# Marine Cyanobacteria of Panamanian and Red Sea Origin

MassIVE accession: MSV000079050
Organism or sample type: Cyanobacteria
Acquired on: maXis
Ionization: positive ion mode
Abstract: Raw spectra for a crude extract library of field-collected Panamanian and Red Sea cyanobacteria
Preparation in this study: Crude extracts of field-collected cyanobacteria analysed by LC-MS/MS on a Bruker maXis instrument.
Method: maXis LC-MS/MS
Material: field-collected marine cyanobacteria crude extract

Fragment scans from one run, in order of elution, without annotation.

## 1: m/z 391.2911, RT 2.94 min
strong (>30%): 149.024 208.094
medium (5-30%): 167.033 185.046 205.131 209.094 234.071 237.084 279.161
weak (<5%): 210.096

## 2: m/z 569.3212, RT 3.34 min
strong (>30%): 569.313
medium (5-30%): 111.079 283.138 325.154 364.091
weak (<5%): 323.145 567.269

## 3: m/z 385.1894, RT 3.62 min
strong (>30%): 205.131
medium (5-30%): 179.125 183.152 204.221 206.135 243.146 283.117 383.665
weak (<5%): 383.195

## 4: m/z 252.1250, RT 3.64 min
strong (>30%): 112.088 129.115 153.936 196.172 236.108 250.148
medium (5-30%): 114.105 125.093 193.079 219.211

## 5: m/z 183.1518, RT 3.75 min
strong (>30%): 156.138
medium (5-30%): 157.141 183.150
weak (<5%): 99.970 123.082 139.032 153.983

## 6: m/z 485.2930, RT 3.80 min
strong (>30%): 247.266 258.055 337.255 412.284 413.268 430.296 435.532 448.310 467.315 485.294

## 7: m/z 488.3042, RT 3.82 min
strong (>30%): 488.301
medium (5-30%): 163.115 212.126 249.090 337.259 395.273 413.269 470.292 471.285 471.356

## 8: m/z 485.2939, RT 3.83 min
strong (>30%): 158.080 213.164 337.251 413.278 431.288 448.308 466.312 470.304 483.277 485.295

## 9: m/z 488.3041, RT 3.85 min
strong (>30%): 488.299
medium (5-30%): 93.073 171.102 244.168 265.161 413.262 443.738 470.286 485.285 485.803

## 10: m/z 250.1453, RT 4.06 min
strong (>30%): 250.141
medium (5-30%): 126.056 148.035 190.084 208.092
weak (<5%): 117.071 191.094 226.042 235.130 248.139

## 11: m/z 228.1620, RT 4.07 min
strong (>30%): 126.055
medium (5-30%): 98.059 105.002 139.011 141.813 144.067 168.103 174.080 186.112
weak (<5%): 211.133

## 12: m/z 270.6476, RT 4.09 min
strong (>30%): 253.129 262.145
medium (5-30%): 113.988 121.104 131.999 133.096 134.075 174.088 206.098 239.036

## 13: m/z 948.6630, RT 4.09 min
strong (>30%): 412.286 488.297
medium (5-30%): 413.282 430.293 448.306 449.305 489.306 504.264 931.630 932.637

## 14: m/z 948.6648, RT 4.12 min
strong (>30%): 412.283 430.294 488.297
medium (5-30%): 337.250 413.285 466.318 483.345 489.299 931.628 932.613

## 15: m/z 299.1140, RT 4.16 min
strong (>30%): 299.111
medium (5-30%): 119.085 225.072 239.088 244.135 253.143 261.129 262.109 297.163 297.250

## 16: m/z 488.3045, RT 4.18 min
strong (>30%): 488.298
medium (5-30%): 412.282 413.277
weak (<5%): 225.164 430.296 448.303 470.285 471.287 485.791 486.257

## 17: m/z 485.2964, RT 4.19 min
strong (>30%): 337.251 412.283 430.295 448.305 466.315 470.288 485.290
medium (5-30%): 319.243 413.277 431.295

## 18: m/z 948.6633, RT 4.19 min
strong (>30%): 412.284 488.299
medium (5-30%): 337.251 413.288 430.296 466.316 489.302 504.263 931.625 932.625

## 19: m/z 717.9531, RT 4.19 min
strong (>30%): 337.251 412.285 430.293 466.315 504.264 505.268
medium (5-30%): 413.288 448.303 488.297 522.274

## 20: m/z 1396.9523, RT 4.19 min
strong (>30%): 412.286 430.295 448.306 466.317 467.319 931.626 932.630
medium (5-30%): 413.290 431.299 933.631

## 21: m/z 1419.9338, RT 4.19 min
strong (>30%): 488.299 953.606 954.607
medium (5-30%): 448.307 466.316 489.302 490.303 955.612 969.577 970.569

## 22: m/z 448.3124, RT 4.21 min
strong (>30%): 337.253 412.285 413.287 430.300
medium (5-30%): 163.109 227.143 338.252 414.302 431.297 448.306

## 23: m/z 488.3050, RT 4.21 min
strong (>30%): 488.298
medium (5-30%): 337.251 413.270 414.270 470.288 485.289 485.791 486.253
weak (<5%): 412.287 448.312

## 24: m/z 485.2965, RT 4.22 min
strong (>30%): 319.243 337.254 412.283 413.277 430.294 431.300 448.308 466.315 470.286 485.295

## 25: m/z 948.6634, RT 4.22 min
strong (>30%): 412.282 488.298
medium (5-30%): 337.249 430.297 466.317 483.345 489.301 504.262 931.627 932.640

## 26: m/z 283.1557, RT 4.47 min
strong (>30%): 114.054 121.066 132.981 152.086 177.095 183.089 183.175 201.132 240.233 241.099

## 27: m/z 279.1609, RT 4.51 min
strong (>30%): 279.157
medium (5-30%): 193.120 252.137
weak (<5%): 194.099 194.119 203.092 210.091 211.108 245.151 248.951

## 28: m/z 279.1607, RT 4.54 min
strong (>30%): 279.157
medium (5-30%): 95.089 137.048 193.121 252.135 277.178
weak (<5%): 105.076 134.119 164.117 172.012

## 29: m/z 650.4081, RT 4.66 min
strong (>30%): 212.128 650.403
medium (5-30%): 100.111 168.139 180.101 183.147 198.114 213.133 312.178 439.280

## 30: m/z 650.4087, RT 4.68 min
strong (>30%): 212.129 650.400
medium (5-30%): 100.112 168.138 180.105 198.111 213.131 260.185 439.278 440.286

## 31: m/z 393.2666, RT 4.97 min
strong (>30%): 149.023 167.036 367.169 391.198
medium (5-30%): 151.035 195.069 235.203 271.254 331.172 339.146

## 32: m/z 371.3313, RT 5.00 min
strong (>30%): 268.264
medium (5-30%): 126.056 135.070 269.266 275.206 311.187 332.219 333.162 351.685 371.330

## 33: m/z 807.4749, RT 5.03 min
strong (>30%): 437.194 438.194
medium (5-30%): 190.999 393.268 394.252 439.197 469.725 759.221 764.178 803.593

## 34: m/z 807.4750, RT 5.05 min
strong (>30%): 437.192
medium (5-30%): 153.125 391.245 393.257 438.196 439.208 535.343 549.258 693.247 768.580

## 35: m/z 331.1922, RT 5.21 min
strong (>30%): 331.189
medium (5-30%): 222.156 255.082 311.253
weak (<5%): 279.081

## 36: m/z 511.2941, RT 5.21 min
strong (>30%): 511.288
medium (5-30%): 171.099 311.137 413.270 509.274 509.338
weak (<5%): 454.211

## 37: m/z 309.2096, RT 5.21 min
strong (>30%): 273.181 291.195
medium (5-30%): 109.066 121.102 145.097 160.114 171.101 180.112 223.132 292.194

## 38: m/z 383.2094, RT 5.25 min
strong (>30%): 383.204
medium (5-30%): 147.123 178.105 187.061 215.990 219.211 241.107 265.143 295.196 323.162

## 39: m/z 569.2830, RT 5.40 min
strong (>30%): 569.275
medium (5-30%): 100.112 297.216 481.256 495.241 509.259 510.267 511.280 541.275 542.279

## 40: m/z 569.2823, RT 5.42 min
strong (>30%): 569.275
medium (5-30%): 297.216 438.239 481.221 481.255 482.225 509.251 510.270 538.253 541.277

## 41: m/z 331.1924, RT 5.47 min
strong (>30%): 331.188
medium (5-30%): 187.116 329.169
weak (<5%): 123.081 156.081 324.776

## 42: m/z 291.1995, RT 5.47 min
strong (>30%): 291.196
medium (5-30%): 91.055 109.101 115.051 119.086 147.081 195.105 223.131 273.184 289.181

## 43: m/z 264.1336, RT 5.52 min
strong (>30%): 264.131
medium (5-30%): 112.989 131.000 156.037 173.031 255.128
weak (<5%): 137.130 137.983 141.027 261.787

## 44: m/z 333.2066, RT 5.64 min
strong (>30%): 331.187
medium (5-30%): 214.878 242.099 313.112

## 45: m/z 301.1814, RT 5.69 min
strong (>30%): 301.177
medium (5-30%): 49.046 105.067 157.112 167.035 230.027 235.068 279.085 280.094 282.278

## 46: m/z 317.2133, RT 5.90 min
strong (>30%): 183.001 299.199 300.201 309.190
medium (5-30%): 315.127 315.195

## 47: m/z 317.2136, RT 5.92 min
strong (>30%): 192.092 199.101 205.088 235.147 299.195 300.198 315.159
medium (5-30%): 131.084 251.191 275.197

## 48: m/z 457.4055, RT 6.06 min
strong (>30%): 116.070 457.401
medium (5-30%): 112.077 117.074 158.080 175.142 283.288 380.320 393.219 398.328

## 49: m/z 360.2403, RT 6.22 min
strong (>30%): 105.069 112.022 119.085 131.085 134.098 138.036 140.051 148.110 152.051 180.082

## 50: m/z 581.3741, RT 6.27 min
strong (>30%): 581.366
medium (5-30%): 157.121 265.255 269.112 353.262 354.257 493.107 514.109 552.258 579.282

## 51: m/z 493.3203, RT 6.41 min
strong (>30%): 493.314
medium (5-30%): 104.104 121.101 141.070 176.030 184.073 219.207 282.284 329.262 337.200

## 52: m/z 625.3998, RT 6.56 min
strong (>30%): 186.082 313.010 349.199 441.298 489.227

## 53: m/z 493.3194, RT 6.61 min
strong (>30%): 493.314
medium (5-30%): 184.071 186.089 259.116
weak (<5%): 104.110 237.219 265.073 420.012 420.183 469.264

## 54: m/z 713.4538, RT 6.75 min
strong (>30%): 713.446
weak (<5%): 305.968 388.234 388.799 566.733 580.847 587.230 673.136 709.480 710.491

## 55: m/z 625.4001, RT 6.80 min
strong (>30%): 625.392
weak (<5%): 141.094 158.996 159.126 271.153 275.905 287.141 347.219 452.756 464.172

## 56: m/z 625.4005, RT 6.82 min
strong (>30%): 625.392
weak (<5%): 185.100 214.116 256.033 279.049 302.945 315.178 366.264 375.212 554.314

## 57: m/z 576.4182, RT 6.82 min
strong (>30%): 560.379 576.411
medium (5-30%): 121.066 177.127 209.123 233.189 277.217 278.216 447.251 559.387

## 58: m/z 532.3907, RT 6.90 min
strong (>30%): 515.355 516.359
medium (5-30%): 133.084 147.079 163.105 165.094 177.109 233.189 404.228 471.324

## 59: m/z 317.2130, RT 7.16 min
strong (>30%): 315.153
medium (5-30%): 262.140 295.155

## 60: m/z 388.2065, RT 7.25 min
strong (>30%): 388.201
medium (5-30%): 112.088 131.088 149.023 198.033 256.950 354.162 354.215 356.172 386.270

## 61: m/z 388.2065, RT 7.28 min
strong (>30%): 388.201
medium (5-30%): 149.024 150.028 175.112 217.046 237.142 248.135 354.161 356.169 385.273

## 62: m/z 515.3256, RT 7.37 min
strong (>30%): 515.319
medium (5-30%): 98.058
weak (<5%): 107.050 156.039 158.995 165.038 233.864 246.147 280.198 512.400

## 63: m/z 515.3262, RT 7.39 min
strong (>30%): 110.983 240.122 250.130 264.121 290.221 438.165 455.205 512.297 512.794 513.311

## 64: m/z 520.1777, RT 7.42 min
strong (>30%): 107.049 286.103 520.171
medium (5-30%): 98.061 204.104 226.085 228.101 287.107 460.150 517.279

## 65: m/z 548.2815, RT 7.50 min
strong (>30%): 546.398 548.275
medium (5-30%): 237.109 247.207 308.708 419.242 477.231 490.252 529.375 530.381

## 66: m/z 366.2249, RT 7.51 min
strong (>30%): 147.117 157.102 175.113 211.089 366.221
medium (5-30%): 142.078 210.105 212.100 213.087 228.115

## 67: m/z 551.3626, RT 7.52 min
strong (>30%): 551.357
medium (5-30%): 388.213 465.237 521.257 548.276 549.280
weak (<5%): 186.087 306.184 472.748 531.857

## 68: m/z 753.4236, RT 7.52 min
strong (>30%): 388.202
medium (5-30%): 389.206 390.200 391.205

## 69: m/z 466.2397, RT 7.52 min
strong (>30%): 227.206 463.303 464.307
medium (5-30%): 155.069 430.313 452.369

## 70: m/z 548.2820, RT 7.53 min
strong (>30%): 163.107 177.125 488.240 529.368 546.405 548.275
medium (5-30%): 111.082 215.082 463.215 465.251

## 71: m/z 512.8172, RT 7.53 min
strong (>30%): 227.193 239.243 313.277 314.279 331.283 332.287 353.195 510.329 511.280 512.817

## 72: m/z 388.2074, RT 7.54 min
strong (>30%): 388.202
weak (<5%): 133.101 149.023 150.108 233.087 248.131 335.905 354.174 356.162 386.260

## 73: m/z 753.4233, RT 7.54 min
strong (>30%): 388.202 390.200
medium (5-30%): 389.205 391.203

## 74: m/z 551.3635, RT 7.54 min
strong (>30%): 551.357
medium (5-30%): 493.266 521.256
weak (<5%): 111.041 214.123 257.043 467.203 520.234 533.256 537.794

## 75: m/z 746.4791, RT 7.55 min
strong (>30%): 344.209 614.425 615.430
medium (5-30%): 217.192 388.200 389.208 390.201 464.338 596.410 597.412

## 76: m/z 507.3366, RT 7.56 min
strong (>30%): 104.108 140.080 155.071 170.093 171.061 184.072 230.119 337.185 381.193 421.220

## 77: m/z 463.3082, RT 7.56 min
strong (>30%): 463.304
medium (5-30%): 156.073 377.188 460.255
weak (<5%): 105.067 139.090 212.128 283.187 397.746 448.328

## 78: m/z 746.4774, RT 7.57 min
strong (>30%): 344.205 614.426 615.430
medium (5-30%): 197.188 217.194 345.213 388.197 578.399 596.417 616.433

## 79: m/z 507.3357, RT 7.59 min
strong (>30%): 507.328
medium (5-30%): 184.072 243.117
weak (<5%): 104.106 111.040 186.087 200.090 200.110 259.116 421.220

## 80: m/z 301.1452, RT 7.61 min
strong (>30%): 109.062 197.806 213.190 275.165

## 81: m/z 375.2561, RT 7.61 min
strong (>30%): 375.251
medium (5-30%): 110.061 188.110 216.001 285.686 372.700 373.230
weak (<5%): 275.188 313.201 331.213

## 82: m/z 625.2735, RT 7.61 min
strong (>30%): 625.267
medium (5-30%): 301.145 475.209 519.240 529.223 547.229 548.244 562.260 566.257 607.252

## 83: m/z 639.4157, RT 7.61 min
strong (>30%): 164.086 200.107 207.112 348.020 350.205 361.194 365.197 366.206 553.324 610.328

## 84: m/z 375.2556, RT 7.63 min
strong (>30%): 375.251
medium (5-30%): 373.233
weak (<5%): 205.085 249.112 307.160 333.211 356.180 359.296 372.717

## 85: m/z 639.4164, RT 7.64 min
strong (>30%): 639.408
weak (<5%): 142.057 273.123 274.135 367.260 553.300 578.313 618.416 636.452 637.364

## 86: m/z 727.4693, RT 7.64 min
strong (>30%): 375.248 641.347
medium (5-30%): 373.234 376.255 487.265

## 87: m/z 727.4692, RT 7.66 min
strong (>30%): 373.233 375.250 376.253
medium (5-30%): 154.974 254.197 309.178 331.675 374.242 529.798 655.369

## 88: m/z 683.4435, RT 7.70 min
strong (>30%): 683.434
weak (<5%): 105.000 231.057 247.206 288.855 293.116 375.252 413.264 497.991 679.460

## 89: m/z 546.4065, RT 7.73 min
strong (>30%): 121.065 247.206 529.371 530.385 546.401
medium (5-30%): 147.080 177.128 215.134 305.195 465.255

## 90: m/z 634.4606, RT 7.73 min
strong (>30%): 634.456
medium (5-30%): 135.077 247.203 250.054 265.171 385.039 461.665 553.305 617.429 618.432

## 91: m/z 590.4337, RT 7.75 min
strong (>30%): 247.207 248.205 291.233 573.400 575.408
medium (5-30%): 121.068 165.089 183.090 321.197 574.393

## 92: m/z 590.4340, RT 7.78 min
strong (>30%): 573.401 590.426
medium (5-30%): 121.064 133.089 135.120 147.082 165.093 247.208 291.232 574.405

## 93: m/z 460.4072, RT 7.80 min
strong (>30%): 111.042 133.086 156.076 186.090 199.090 215.089 315.178 337.165 377.193 441.323

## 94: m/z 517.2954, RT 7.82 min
strong (>30%): 126.058 279.194 280.198
medium (5-30%): 109.103 136.049 239.102 245.047 374.670 387.701 403.287

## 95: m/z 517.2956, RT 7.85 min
strong (>30%): 126.055 239.102 257.106 279.193 359.197 515.310
medium (5-30%): 256.237 303.128 358.650 514.263

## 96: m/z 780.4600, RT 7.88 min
strong (>30%): 380.165 634.387 780.449
medium (5-30%): 308.144 375.252 381.165 562.368 616.374 635.395 708.427

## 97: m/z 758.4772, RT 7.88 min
strong (>30%): 302.159 594.398 595.401 740.459
medium (5-30%): 165.160 275.237 293.243 576.392 741.462 742.457

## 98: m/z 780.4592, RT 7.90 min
strong (>30%): 634.393 635.394 780.450
medium (5-30%): 375.246 380.168 402.218 430.292 562.375 636.399 708.420

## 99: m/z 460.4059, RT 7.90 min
strong (>30%): 337.160 460.399
medium (5-30%): 156.075 156.814 185.116 199.091 277.139 315.181 377.194 441.322

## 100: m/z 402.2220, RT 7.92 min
strong (>30%): 402.217
medium (5-30%): 206.157 262.160 273.097 381.249 397.402 400.241
